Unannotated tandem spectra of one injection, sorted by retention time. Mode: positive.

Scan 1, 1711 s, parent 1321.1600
671.6776   29, 905.0944   10, 951.9749   100, 953.0678   38, 954.1425   37, 1041.0830   58, 1061.0319   10, 1119.8993   22, 1231.3972   15, 1263.0902   10, 1274.4598   16, 1275.4500   13, 1278.3385   10, 1283.5085   18, 1284.4169   12, 1286.7343   15, 1302.3987   9, 1303.3660   46

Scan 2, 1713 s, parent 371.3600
135.0948   37, 136.1238   36, 148.1170   41, 161.1290   40, 162.1047   53, 190.1383   35, 204.1757   46, 216.1435   39, 234.1847   58, 244.2732   100, 245.1949   65, 258.1964   59, 259.2147   46, 260.2083   58, 261.3019   39, 274.3261   44, 288.2468   58, 289.2558   57

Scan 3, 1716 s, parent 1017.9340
257.2518   3, 259.2643   2, 287.3016   2, 313.3193   2, 367.2495   1, 369.3360   100, 493.4750   8, 565.5915   7, 635.6941   2, 647.5823   25, 649.6037   55, 661.7292   3, 687.7652   2, 715.7218   1, 729.7352   4, 735.8334   2, 737.7531   3, 741.7394   2

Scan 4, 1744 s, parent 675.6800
305.2465   83, 306.2726   100, 307.2695   38, 369.3849   22, 371.3597   3, 658.4672   1

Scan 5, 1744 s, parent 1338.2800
631.6044   12, 679.4530   17, 680.7646   100, 894.9710   13, 957.6823   6, 984.5419   21, 999.0491   5, 1101.9691   11, 1280.1489   48, 1280.8154   10, 1301.9783   20, 1303.2115   26, 1320.9316   38, 1321.7352   16

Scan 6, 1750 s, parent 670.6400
282.1880   4, 283.3546   4, 288.2442   2, 303.2840   100, 369.4251   30, 370.3348   86, 371.4286   37, 497.4134   2, 523.4994   2, 551.4937   4, 569.0571   6, 586.3589   3, 588.7580   5, 612.4329   3, 645.5038   3, 652.5675   10, 653.7095   7, 654.3140   5

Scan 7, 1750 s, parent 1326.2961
455.3096   45, 654.4810   14, 673.6284   86, 674.5964   100, 675.8519   50, 1197.0175   28, 1266.9335   23, 1281.2860   78, 1297.8304   51

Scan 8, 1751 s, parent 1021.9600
369.3365   87, 370.3579   100, 371.4214   35, 650.6874   21, 651.6739   27, 652.6669   59, 653.6799   40, 690.7491   15, 691.7603   18, 699.7518   12, 704.7070   10, 732.8043   18, 733.7402   26, 738.8059   42, 739.7485   34, 744.6778   10, 745.8762   10, 813.9306   12

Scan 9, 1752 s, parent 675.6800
305.2305   73, 306.2456   100, 307.2248   32, 369.3266   4, 370.3640   4, 371.3208   3

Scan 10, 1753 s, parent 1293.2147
753.5111   19, 1039.9817   61, 1042.0234   100, 1059.8397   35, 1066.3085   26, 1066.9657   22, 1099.6980   19, 1175.2019   20, 1205.3459   28, 1213.6948   17, 1230.4042   17, 1231.3096   49, 1234.8497   30, 1235.5492   59, 1236.4578   19, 1247.7283   37, 1250.3241   25, 1275.4169   78

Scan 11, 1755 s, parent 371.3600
136.1046   50, 161.1742   54, 162.1761   57, 163.1953   52, 190.2033   53, 204.2532   61, 216.2177   47, 234.2612   64, 235.2678   44, 244.2622   100, 245.2764   87, 258.2540   78, 259.2856   68, 260.2772   58, 261.2936   49, 274.3046   52, 288.3394   58, 289.3364   64

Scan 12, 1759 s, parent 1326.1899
675.6586   100, 837.6346   38, 880.7894   33, 957.7906   29, 1163.0212   43, 1241.0984   30, 1243.6180   34, 1252.7648   32, 1258.3965   47, 1265.9739   62, 1268.9849   37, 1279.1709   74, 1282.9562   40, 1291.9163   88, 1292.7354   46, 1299.8063   33, 1308.3563   86, 1309.3757   85

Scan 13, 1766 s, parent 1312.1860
673.7048   82, 1017.8564   35, 1102.6606   37, 1140.1708   37, 1176.2772   43, 1224.1881   37, 1226.9631   92, 1243.8425   100, 1244.4951   47, 1251.4967   33, 1252.2982   60, 1254.2096   65, 1255.0986   40, 1263.0961   60, 1265.5308   41, 1275.9459   55, 1278.3064   81, 1294.2001   97

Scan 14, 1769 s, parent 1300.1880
661.5936   23, 662.6268   27, 887.6866   51, 888.7384   100, 889.6449   13, 915.6111   8, 931.6712   16, 932.6614   37, 933.7861   7, 1027.8390   6, 1094.0112   9, 1215.8457   9, 1241.9834   7, 1257.0889   15, 1258.0536   23, 1270.0969   9, 1282.8092   7, 1283.5840   7

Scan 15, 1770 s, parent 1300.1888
661.6885   19, 880.7194   5, 887.6951   100, 888.8297   41, 931.7291   28, 932.7245   18, 1214.9908   6, 1240.3861   13, 1241.0142   7, 1242.6888   6, 1248.0432   5, 1256.1876   11, 1257.2888   8, 1259.2689   10, 1270.1653   10, 1271.8616   11, 1277.1569   6, 1282.0555   8

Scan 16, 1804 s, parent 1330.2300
307.1482   2, 473.2347   2, 675.6335   50, 676.6316   100, 677.5834   38, 946.9498   2, 1171.2825   2, 1173.2697   2, 1199.3882   2, 1213.8523   3, 1226.0189   2, 1255.3389   3, 1262.7052   5, 1269.7775   4, 1272.4237   5, 1301.6824   2, 1312.0771   2, 1312.8329   3

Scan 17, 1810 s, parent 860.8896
270.3154   100, 295.3109   2, 296.2945   2, 547.5928   2, 565.6029   72, 860.8901   18

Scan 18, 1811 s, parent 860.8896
270.2220   44, 271.2512   2, 295.2067   1, 296.3147   1, 547.5372   14, 565.5656   100, 566.5487   7

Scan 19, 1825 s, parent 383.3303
161.0990   6, 163.1998   8, 211.2114   5, 243.1192   5, 247.1668   9, 267.0469   8, 271.2480   6, 285.1731   5, 295.1703   10, 301.1637   100, 309.1892   6, 323.2179   18, 325.0922   10, 327.2086   13, 355.3827   6, 365.2726   65, 366.2047   6, 383.3319   74

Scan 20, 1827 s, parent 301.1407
100.0557   13, 121.0062   12, 137.0038   22, 147.1195   16, 213.1782   17, 214.2535   30, 216.1474   17, 219.0633   100, 227.1654   22, 231.2107   13, 235.1869   12, 241.0990   62, 243.1626   34, 245.1351   75, 253.2202   27, 255.3027   15, 283.1214   54, 284.0493   23

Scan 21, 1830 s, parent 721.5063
352.2993   15, 397.3125   29, 571.2053   16, 581.0209   16, 595.2250   18, 597.4716   66, 636.3057   35, 639.3314   63, 640.2250   19, 652.8949   30, 660.8246   17, 661.7913   33, 663.0905   16, 663.7244   24, 676.1097   16, 677.2792   14, 703.5776   100, 704.4742   28

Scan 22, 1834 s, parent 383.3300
145.0452   5, 157.0765   6, 163.1595   6, 191.1348   4, 229.2479   4, 239.2220   5, 247.1801   10, 253.1976   6, 271.1294   6, 295.2093   5, 301.2311   100, 323.1266   16, 324.1570   5, 325.1702   7, 327.1461   10, 355.3528   7, 365.2456   64, 366.3002   9

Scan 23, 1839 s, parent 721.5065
352.2545   38, 557.1044   34, 579.2906   35, 597.5350   100, 598.6805   36, 617.5013   29, 633.8051   29, 636.2228   41, 637.2171   42, 639.3051   75, 640.1182   42, 653.3809   42, 661.5057   80, 663.4083   58, 664.3324   43, 691.8111   35, 703.1910   61, 704.0724   59

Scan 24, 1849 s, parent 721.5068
353.2914   20, 397.3119   26, 547.5358   22, 571.2034   23, 581.1951   26, 594.0306   29, 597.5134   100, 636.1050   69, 637.1409   47, 639.3898   73, 640.2037   29, 653.1818   51, 661.3901   71, 663.5079   65, 680.5817   24, 703.0215   47, 703.7701   46, 704.4986   24

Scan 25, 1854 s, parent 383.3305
123.0771   4, 157.1786   7, 163.2061   6, 183.0398   4, 211.1689   4, 243.2762   4, 247.1838   11, 253.1948   6, 257.2777   6, 271.2284   5, 301.1749   100, 309.2858   4, 323.1293   12, 325.2712   12, 327.1499   14, 341.3096   6, 365.3131   55, 366.2233   13

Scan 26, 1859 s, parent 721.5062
397.3124   36, 557.2822   27, 582.1528   37, 595.4200   32, 597.6057   73, 624.8438   24, 635.2083   35, 636.3365   100, 637.2513   50, 639.3629   45, 639.9985   71, 653.0926   87, 653.9909   30, 661.3237   77, 662.1997   37, 663.4572   65, 703.2220   94, 704.1709   44

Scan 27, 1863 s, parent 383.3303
107.0610   4, 157.1647   5, 229.2240   4, 233.2365   3, 243.2365   4, 247.1844   15, 251.1399   5, 253.1650   6, 257.2462   5, 271.1789   3, 295.1631   8, 298.7102   5, 301.1741   100, 323.2807   15, 325.1637   6, 327.1580   6, 365.2860   77, 366.2781   5

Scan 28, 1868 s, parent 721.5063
351.3998   38, 397.3348   35, 597.6809   74, 602.1884   33, 605.0323   35, 623.4842   33, 631.4508   38, 636.2968   41, 637.2269   43, 639.1931   95, 640.0624   86, 653.1258   70, 659.8265   38, 661.2902   89, 663.4346   72, 703.2770   46, 703.9345   100, 712.9147   34

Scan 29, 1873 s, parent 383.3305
157.1397   6, 163.1799   5, 225.2091   4, 253.2279   7, 257.2229   5, 259.1439   3, 271.1867   7, 285.2759   4, 295.2661   7, 301.2196   100, 309.2662   7, 323.2091   12, 324.2491   3, 325.2552   10, 327.1921   13, 365.3213   68, 366.3406   3, 383.3356   97

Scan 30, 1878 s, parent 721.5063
351.2363   24, 533.5853   24, 557.1701   26, 577.2156   21, 595.2717   41, 597.5842   78, 603.1721   30, 636.1011   100, 637.1116   30, 639.0925   86, 639.9431   80, 653.1186   38, 654.2326   24, 661.0862   27, 663.5275   49, 677.4495   35, 703.4363   88, 704.4504   55

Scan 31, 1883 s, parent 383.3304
159.1259   4, 175.0087   6, 211.1864   6, 251.0435   4, 253.1763   4, 271.1971   6, 287.1861   5, 295.2729   6, 299.1706   5, 301.1685   100, 302.2265   5, 309.1046   6, 323.2127   17, 324.3179   4, 325.2119   13, 327.0743   8, 341.2986   5, 365.4091   70

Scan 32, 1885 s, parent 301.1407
82.9535   3, 121.1127   7, 134.1335   6, 136.9169   2, 175.0214   5, 187.7922   2, 198.2039   2, 211.2007   2, 219.0880   9, 226.0844   2, 241.1766   4, 241.9371   3, 243.1847   3, 245.1175   7, 245.9513   2, 259.1684   2, 260.1275   2, 301.1382   100

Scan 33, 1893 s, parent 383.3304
157.1401   11, 163.1490   10, 239.1692   6, 247.2890   17, 253.1908   7, 267.2361   5, 269.2318   5, 271.2227   8, 295.2143   14, 299.1173   7, 301.1968   100, 323.2196   17, 324.1848   5, 325.2821   14, 327.1592   13, 347.2533   10, 365.2884   81, 366.2405   6

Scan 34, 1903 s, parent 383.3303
157.1508   7, 163.1348   7, 219.1489   4, 225.1740   4, 239.2252   6, 247.1352   11, 253.1669   7, 255.0787   4, 271.2359   7, 295.2154   6, 299.0154   4, 301.1822   100, 323.2077   13, 325.2323   13, 327.1603   6, 339.2331   5, 365.3510   60, 366.3214   5

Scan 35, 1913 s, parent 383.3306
95.0842   5, 157.1122   8, 163.1354   9, 183.1376   4, 189.1530   4, 247.1740   9, 253.1472   5, 257.2801   4, 285.3042   4, 295.1755   5, 301.1721   100, 309.2584   4, 323.1484   15, 325.1640   15, 327.1973   9, 355.4044   4, 365.3621   62, 366.3968   6

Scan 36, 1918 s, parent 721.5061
557.1966   8, 567.9768   7, 571.2495   9, 572.0577   8, 597.4761   20, 636.1287   20, 637.1373   9, 639.1378   18, 640.2763   8, 653.1313   9, 654.0195   11, 661.4377   16, 663.4227   21, 675.9406   8, 686.5812   5, 703.2856   27, 704.3876   12, 721.4995   100

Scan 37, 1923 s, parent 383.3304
123.1522   5, 157.0470   7, 163.1572   8, 197.2048   10, 247.1776   17, 253.1556   6, 267.2023   6, 271.2308   9, 281.1547   5, 285.2440   9, 295.2044   9, 301.1945   100, 309.1754   6, 323.1725   13, 325.2216   16, 327.1198   15, 365.2794   86, 366.3338   7

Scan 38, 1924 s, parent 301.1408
121.0977   5, 129.0748   3, 130.1189   1, 131.0716   1, 144.9468   2, 171.0500   2, 179.1121   2, 219.0617   10, 227.1705   4, 229.2558   2, 240.2512   11, 241.0819   6, 242.9089   3, 245.0596   12, 264.9544   2, 283.0970   8, 287.0456   1, 301.1441   100

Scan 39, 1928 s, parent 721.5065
397.2938   36, 595.3090   33, 597.4884   74, 603.4133   35, 607.3768   33, 615.3104   31, 633.6723   46, 635.6040   37, 636.4501   83, 639.1376   79, 639.9656   40, 653.2105   49, 653.9215   33, 661.2919   100, 663.3619   64, 664.4449   54, 703.2053   85, 704.3528   68

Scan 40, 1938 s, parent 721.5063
351.3730   21, 554.8457   23, 557.0875   19, 571.0867   29, 597.5308   69, 636.2168   46, 637.1533   42, 639.0984   100, 639.9813   43, 653.1592   45, 653.9024   18, 661.2444   24, 661.8912   34, 663.4716   49, 685.5863   22, 691.6140   19, 703.5737   77, 704.5085   20

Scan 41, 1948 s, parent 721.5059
397.2659   52, 558.1527   26, 585.0204   28, 595.4024   57, 597.5387   47, 635.1776   37, 635.8835   32, 636.8164   100, 639.2979   77, 640.2056   50, 653.2453   52, 661.4677   57, 662.2386   36, 663.4099   63, 677.3159   65, 702.7949   38, 703.6830   38, 704.5963   57

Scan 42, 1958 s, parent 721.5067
397.2194   30, 571.2297   21, 597.5082   61, 605.2936   22, 611.5601   21, 636.2703   82, 637.2812   75, 639.1674   100, 653.0931   55, 654.1266   29, 661.2627   77, 662.1186   27, 663.5674   66, 664.2993   31, 677.4239   22, 702.7686   43, 703.5801   27, 704.6890   28

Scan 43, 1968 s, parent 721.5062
571.0699   27, 595.3545   42, 597.4861   73, 605.5057   29, 633.8082   24, 635.7513   69, 636.4679   53, 637.2640   34, 638.9906   84, 640.2316   55, 653.1511   58, 654.0178   26, 661.2209   100, 662.3576   32, 663.3270   29, 677.1104   25, 702.9315   33, 703.8867   49

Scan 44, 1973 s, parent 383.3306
149.1871   5, 157.0761   8, 163.2063   7, 239.1290   5, 243.1472   6, 245.2209   6, 247.2369   13, 253.1988   8, 257.2119   5, 295.2187   6, 301.1693   100, 309.2476   9, 323.1792   16, 325.1456   16, 327.0762   17, 355.4118   7, 365.2914   88, 366.2416   12

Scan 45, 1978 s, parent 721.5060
377.2881   14, 397.3466   23, 557.1984   24, 585.1081   14, 597.5648   34, 631.3751   13, 636.2377   59, 637.0637   26, 639.0439   66, 640.0714   49, 653.1877   25, 654.0106   32, 661.2531   70, 663.3843   40, 664.4979   18, 702.6611   36, 703.7502   100, 704.7020   33

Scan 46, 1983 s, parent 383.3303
105.0753   7, 123.1594   3, 163.1162   4, 233.1425   4, 239.2658   4, 247.2816   7, 253.2380   4, 257.1295   3, 285.2973   5, 295.2383   3, 301.2725   100, 309.2801   5, 315.2677   3, 323.2309   12, 325.1993   13, 327.1499   10, 365.3580   53, 366.3355   8

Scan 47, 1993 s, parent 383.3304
137.0279   4, 145.0585   6, 157.1428   6, 163.1784   9, 175.1021   5, 205.2198   4, 225.1276   5, 247.3129   11, 253.2151   5, 269.1945   4, 294.9871   8, 301.2226   100, 309.1731   6, 323.0704   20, 325.1539   14, 327.0190   11, 365.2532   83, 366.2905   8

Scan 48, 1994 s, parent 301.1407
136.9956   9, 145.0876   7, 155.0931   4, 189.1448   3, 197.0837   3, 213.0825   11, 215.9682   4, 219.0367   5, 227.0014   6, 242.9443   7, 245.1945   11, 255.1816   9, 259.2922   7, 266.1262   3, 269.1117   4, 273.2155   7, 283.2754   33, 301.1375   100

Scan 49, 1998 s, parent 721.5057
397.2789   26, 581.2134   30, 586.0538   26, 595.2826   33, 597.5804   34, 617.5698   29, 636.0438   71, 637.0212   81, 639.2494   100, 640.1479   75, 653.3923   67, 661.5706   87, 662.5165   26, 663.4554   67, 677.4662   61, 702.8730   35, 703.7665   59, 704.6290   31

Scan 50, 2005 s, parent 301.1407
128.9956   14, 133.9649   27, 160.0153   17, 175.1578   26, 178.1831   20, 199.2508   22, 201.0583   16, 203.0746   31, 213.0674   15, 223.2799   13, 226.9427   70, 240.3024   46, 241.1711   78, 245.2368   22, 256.1229   12, 265.2505   23, 283.2557   100, 284.2226   21

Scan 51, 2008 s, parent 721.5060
397.3207   30, 571.0647   29, 595.4076   27, 597.6480   35, 635.0162   35, 636.4886   76, 639.3618   100, 653.0724   36, 654.0809   28, 661.2978   45, 662.0456   44, 663.3524   79, 664.2756   29, 677.2700   32, 685.4651   29, 702.8459   51, 703.6028   70, 704.5715   39

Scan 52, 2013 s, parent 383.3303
157.1765   7, 163.1282   7, 171.2034   4, 229.2195   4, 233.2471   5, 239.2156   5, 253.2204   6, 295.1862   7, 298.8152   6, 301.1910   100, 309.2571   5, 323.2832   14, 325.2403   16, 327.0930   11, 347.2878   5, 355.3112   4, 365.3956   73, 366.3774   9

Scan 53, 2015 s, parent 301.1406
128.1433   2, 146.0856   3, 197.2158   5, 203.2545   3, 219.0230   6, 226.9182   8, 231.0738   3, 241.2309   12, 242.8580   6, 245.1000   16, 256.1103   3, 257.1828   11, 259.2822   3, 273.1561   6, 282.2724   3, 283.1974   19, 284.1867   3, 301.1429   100

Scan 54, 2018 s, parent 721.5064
397.3054   8, 571.0131   10, 571.9059   8, 579.3212   7, 582.1199   6, 597.5483   12, 617.8566   7, 636.1541   11, 637.1879   8, 639.2012   17, 640.0203   14, 653.1992   18, 661.0984   12, 663.3340   17, 702.6172   8, 703.4449   25, 704.4767   12, 721.5157   100

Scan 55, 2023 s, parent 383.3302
157.0924   6, 163.1491   8, 219.2066   4, 229.2325   4, 233.0769   4, 247.2567   14, 253.2523   5, 269.1212   4, 295.1458   8, 301.1893   100, 303.3109   4, 309.1354   4, 323.2155   18, 324.1206   4, 325.2686   12, 327.1707   15, 365.2924   66, 366.2727   8

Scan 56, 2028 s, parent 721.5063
443.1060   15, 571.2292   16, 582.1981   17, 595.1768   23, 597.5022   43, 617.1162   18, 635.5849   51, 636.3276   72, 637.2417   24, 639.0722   75, 640.1284   52, 652.9894   22, 654.0255   40, 660.8145   22, 661.5797   42, 663.4510   100, 702.7957   29, 703.5638   84

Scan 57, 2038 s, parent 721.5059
397.3030   42, 590.4448   29, 597.6091   41, 624.0773   35, 634.8906   30, 635.9526   94, 636.9795   100, 639.2379   83, 640.0864   36, 653.2490   51, 654.0386   37, 660.8586   30, 661.6008   67, 663.5503   73, 675.6344   27, 685.2941   27, 702.7281   26, 703.7381   89

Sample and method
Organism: Homo sapiens
Acquired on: LTQ Velos ETD
Run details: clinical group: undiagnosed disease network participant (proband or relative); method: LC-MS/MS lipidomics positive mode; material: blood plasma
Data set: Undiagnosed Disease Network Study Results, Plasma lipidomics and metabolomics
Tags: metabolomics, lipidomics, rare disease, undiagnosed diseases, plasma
